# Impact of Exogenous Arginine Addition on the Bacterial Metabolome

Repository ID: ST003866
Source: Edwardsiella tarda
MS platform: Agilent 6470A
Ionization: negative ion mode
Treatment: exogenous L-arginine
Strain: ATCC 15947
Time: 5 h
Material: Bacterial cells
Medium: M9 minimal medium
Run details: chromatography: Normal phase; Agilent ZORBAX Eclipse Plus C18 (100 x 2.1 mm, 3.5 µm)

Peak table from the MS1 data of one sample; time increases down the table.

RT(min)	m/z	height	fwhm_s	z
0.27	351.882	6.4e6	7	-
0.27	112.984	5.7e6	5	-
0.27	250.858	4.6e6	9	-
0.27	278.853	4.1e6	8	-
0.37	142.026	6.3e6	16	1
0.39	116.010	4.0e6	16	1
0.42	128.034	4.2e6	17	1
0.43	114.018	5.6e6	31	1
0.43	112.987	5.3e6	15	1
0.56	322.879	1.7e7	1	1
0.56	190.928	2.4e8	9	-
0.56	336.859	2.3e8	2	1
0.56	308.864	1.3e8	2	1
0.56	554.719	8.5e7	1	1
0.56	482.789	6.2e7	1	1
0.56	408.788	6.2e7	1	1
0.56	334.863	3.5e7	2	-
0.56	335.862	3.1e7	2	-
0.56	307.856	2.3e7	32	-
0.56	552.723	2.1e7	1	-
0.56	306.868	1.7e7	1	-
0.56	553.723	1.3e7	1	-
0.56	480.793	1.2e7	1	-
0.56	262.858	1.2e7	1	-
0.56	406.793	1.2e7	1	1
0.56	476.775	1.2e7	4	1
0.56	481.792	1.2e7	1	-
0.56	396.788	1.0e7	1	1
0.56	386.841	9.1e6	8	-
0.56	340.835	8.8e6	6	-
0.56	352.853	8.5e6	4	-
0.56	672.655	8.4e6	1	1
0.56	424.783	7.9e6	2	1
0.56	498.783	7.8e6	3	1
0.56	320.886	7.7e6	6	-
0.56	700.650	7.7e6	1	1
0.56	558.715	6.7e6	1	1
0.56	340.853	6.4e6	3	-
0.56	622.706	5.9e6	2	1
0.56	307.866	5.9e6	1	-
